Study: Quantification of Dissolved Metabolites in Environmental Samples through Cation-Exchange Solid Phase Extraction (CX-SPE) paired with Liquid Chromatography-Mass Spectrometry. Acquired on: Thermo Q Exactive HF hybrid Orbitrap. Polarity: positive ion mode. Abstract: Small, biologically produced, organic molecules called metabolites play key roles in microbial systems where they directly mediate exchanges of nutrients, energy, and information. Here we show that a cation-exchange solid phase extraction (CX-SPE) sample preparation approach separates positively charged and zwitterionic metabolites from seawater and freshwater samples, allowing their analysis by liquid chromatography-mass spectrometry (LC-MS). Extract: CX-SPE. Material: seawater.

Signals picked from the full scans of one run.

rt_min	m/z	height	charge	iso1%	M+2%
0.04	158.027	1.0e7	1	6	5
0.04	91.055	1.2e6	-	-	-
0.04	77.039	1.2e6	1	7	-
0.04	95.050	7.4e5	-	-	-
0.04	83.086	4.4e5	-	-	-
0.04	297.082	4.2e5	-	-	-
0.04	159.011	2.1e5	-	-	-
0.04	149.045	2.1e5	-	-	-
0.04	81.070	1.9e5	-	-	-
0.04	136.022	1.6e5	-	-	-
0.04	119.086	1.6e5	-	-	-
0.04	105.070	1.4e5	-	-	-
0.04	95.086	1.2e5	-	-	-
0.06	141.000	3.0e6	-	-	-
0.07	228.069	4.3e6	-	-	-
0.07	88.076	3.5e6	-	-	-
0.07	212.074	2.3e6	1	11	-
0.07	231.116	2.2e6	1	14	-
0.07	230.085	2.1e6	-	-	-
0.07	210.058	2.0e6	-	-	-
0.07	85.077	1.3e6	-	-	-
0.07	170.027	1.3e6	-	-	-
0.07	114.092	1.1e6	-	-	-
0.07	103.087	8.0e5	-	-	-
0.07	112.076	6.7e5	-	-	-
0.07	111.056	6.0e5	-	-	-
0.07	89.035	5.6e5	-	-	-
0.07	130.086	5.1e5	-	-	-
0.07	226.053	4.6e5	-	-	-
0.07	163.098	3.3e5	-	-	-
0.07	103.051	2.9e5	-	-	-
0.07	144.138	2.7e5	-	-	-
0.07	100.051	2.2e5	-	-	-
0.07	116.071	2.0e5	-	-	-
0.07	184.043	1.5e5	-	-	-
0.09	84.056	4.8e7	-	-	-
0.09	124.087	1.8e7	1	5	-
0.09	126.066	7.2e6	-	-	-
0.09	98.072	4.9e6	-	-	-
0.09	81.045	4.2e6	-	-	-
0.09	60.045	3.6e6	1	6	-
0.09	137.082	3.3e6	-	-	-
0.09	99.056	2.7e6	-	-	-
0.09	125.082	2.7e6	-	-	-
0.09	99.080	2.2e6	1	4	-
0.09	112.051	1.8e6	-	-	-
0.09	83.061	1.7e6	-	-	-
0.09	149.082	1.3e6	-	-	-
0.09	167.093	1.2e6	-	-	-
0.09	96.056	1.1e6	-	-	-
0.09	100.040	9.8e5	-	-	-
0.09	110.072	6.9e5	-	-	-
0.09	69.045	5.7e5	-	-	-
0.09	71.061	5.7e5	-	-	-
0.09	153.090	5.1e5	-	-	-
0.09	105.045	4.8e5	-	-	-
0.09	111.067	4.6e5	-	-	-
0.09	135.079	4.2e5	-	-	-
0.09	138.066	4.2e5	-	-	-
0.09	139.074	3.1e5	-	-	-
0.09	72.045	3.0e5	-	-	-
0.09	115.050	2.9e5	-	-	-
0.09	70.041	1.5e5	-	-	-
0.09	101.035	1.3e5	-	-	-
0.11	85.040	2.4e7	-	-	-
0.11	123.079	1.3e7	-	-	-
0.11	68.050	2.2e6	-	-	-
0.11	66.035	4.8e5	-	-	-
0.11	97.040	2.8e5	-	-	-
0.13	74.097	3.1e7	1	4	-
0.13	72.081	1.9e6	-	-	-
0.13	99.092	1.4e6	-	-	-
0.13	102.128	1.2e6	-	-	-
0.13	73.077	9.6e5	-	-	-
0.13	115.123	6.8e5	-	-	-
0.13	100.113	6.8e5	-	-	-
0.13	70.066	3.8e5	-	-	-
0.13	98.097	2.9e5	-	-	-
0.13	346.010	1.8e5	-	-	-
0.13	67.042	1.8e5	-	-	-
0.13	117.139	1.6e5	-	-	-
0.13	167.154	1.5e5	-	-	-
0.13	89.080	1.5e5	-	-	-
0.14	90.092	4.8e6	1	4	-
0.14	338.342	9.3e5	-	-	-
0.14	134.118	7.6e5	-	-	-
0.14	118.087	5.3e5	-	-	-
0.14	61.040	3.9e5	-	-	-
0.14	257.153	3.5e5	1	6	-
0.14	285.181	1.5e5	1	15	-
0.16	296.046	1.8e6	1	5	-
0.16	270.148	1.7e6	1	9	6
0.16	149.023	1.3e6	1	9	-
0.16	354.099	8.0e5	-	-	-
0.16	177.055	3.9e5	1	14	-
0.16	223.097	3.2e5	-	-	-
0.16	194.085	2.9e5	-	-	-
0.16	441.271	2.7e5	1	21	-
0.16	60.058	2.4e5	-	-	-
0.16	341.104	2.3e5	-	-	-
0.16	396.395	1.8e5	1	35	-
0.17	309.041	4.0e6	1	4	-
0.17	276.196	2.2e5	-	-	-
0.17	269.035	2.1e5	-	-	-
0.17	444.380	1.7e5	-	-	-
0.19	93.022	1.4e6	-	-	-
0.22	100.076	4.8e5	-	-	-
0.29	367.094	8.9e6	1	6	-
0.29	102.092	7.1e5	-	-	-
0.30	128.954	2.9e5	-	-	-
0.30	272.970	2.0e5	-	-	-
0.33	75.056	3.1e5	-	-	-
0.37	62.982	1.7e5	-	-	-
0.40	87.056	4.0e5	-	-	-
0.53	340.083	2.1e5	-	-	-
0.57	212.033	1.5e5	-	-	-
0.60	214.099	2.2e5	-	-	-
0.73	274.274	1.8e5	-	-	-
0.76	429.016	1.4e5	-	-	-
0.92	60.058	2.2e5	-	-	-
1.03	85.077	3.8e5	-	-	-
1.03	73.077	2.1e5	-	-	-
1.09	60.058	2.0e5	-	-	-
1.09	73.077	1.9e5	-	-	-
1.26	125.082	4.8e5	-	-	-
1.28	411.989	1.8e5	-	-	-
1.32	87.056	3.1e5	-	-	-
1.37	336.196	2.1e5	1	28	-
1.43	328.100	6.1e5	1	19	4
1.43	236.165	1.5e5	-	-	-
1.48	473.265	4.3e5	1	30	-
1.48	280.133	3.8e5	1	20	-
1.48	283.133	2.3e5	1	21	-
1.48	328.191	2.1e5	1	22	-
1.48	265.122	2.0e5	1	20	-
1.48	415.212	1.7e5	1	30	-
1.48	237.128	1.5e5	-	-	-
1.50	300.217	4.0e5	1	18	-
1.50	460.270	2.2e5	1	30	-
1.51	255.159	4.4e5	1	16	9
1.51	272.186	2.6e5	1	17	-
1.54	432.238	1.7e5	1	29	-
1.54	237.091	1.5e5	-	-	-
1.56	300.069	4.1e6	1	18	4
1.56	358.122	2.8e5	1	21	-
1.62	423.183	5.5e5	-	-	-
1.62	163.075	3.6e5	1	11	-
1.62	104.071	3.5e5	-	-	-
1.62	101.060	3.0e5	-	-	-
1.62	141.001	2.8e5	-	-	-
1.62	239.128	2.6e5	1	11	26
1.62	228.196	2.2e5	-	-	-
1.62	191.128	1.9e5	-	-	-
1.64	183.078	2.2e6	1	7	-
1.64	118.065	2.0e6	1	8	-
1.64	98.985	1.2e6	-	-	-
1.64	231.116	4.8e5	1	12	5
1.64	158.027	4.3e5	-	-	-
1.64	158.154	3.6e5	1	8	-
1.64	155.047	2.9e5	-	-	-
1.64	216.086	2.8e5	1	11	-
1.64	140.011	2.5e5	-	-	-
1.64	127.016	1.4e5	-	-	-
1.64	309.227	1.4e5	-	-	-
1.65	199.181	3.1e6	1	12	-
1.67	207.159	4.4e5	1	9	-
1.68	173.081	1.2e5	-	-	-
1.70	83.086	4.3e5	-	-	-
1.70	217.107	4.2e5	1	12	-
1.70	225.196	3.5e5	1	13	-
1.70	224.186	1.7e5	-	-	-
1.70	105.034	1.3e5	-	-	-
1.70	234.134	1.3e5	-	-	-
1.71	163.133	4.3e7	1	9	1
1.71	180.159	7.2e6	1	9	-
1.71	107.071	6.3e6	1	4	1
1.71	89.060	2.8e6	1	4	-
1.71	251.185	1.4e6	1	13	-
1.71	130.086	8.9e5	1	7	-
1.71	142.123	8.8e5	1	10	-
1.71	185.115	7.8e5	1	8	-
1.71	144.138	6.3e5	1	10	-
1.71	101.097	6.1e5	1	6	-
1.71	445.165	4.2e5	-	-	-
1.71	149.060	4.2e5	1	12	-
1.71	257.234	2.1e5	-	-	-
1.71	296.243	1.9e5	-	-	-
1.71	145.122	1.6e5	-	-	-
1.71	115.076	1.4e5	-	-	-
1.73	208.191	6.7e5	1	11	-
1.73	244.191	2.5e5	1	13	-
1.73	80.050	1.7e5	-	-	-
1.73	211.097	1.6e5	-	-	-
1.73	105.045	1.3e5	-	-	-
1.74	226.180	3.7e5	1	16	-
1.74	87.056	3.0e5	-	-	-
1.76	91.030	3.0e5	-	-	-
1.76	178.123	1.5e5	-	-	-
1.76	91.055	1.2e5	-	-	-
1.78	196.170	1.8e7	1	13	1
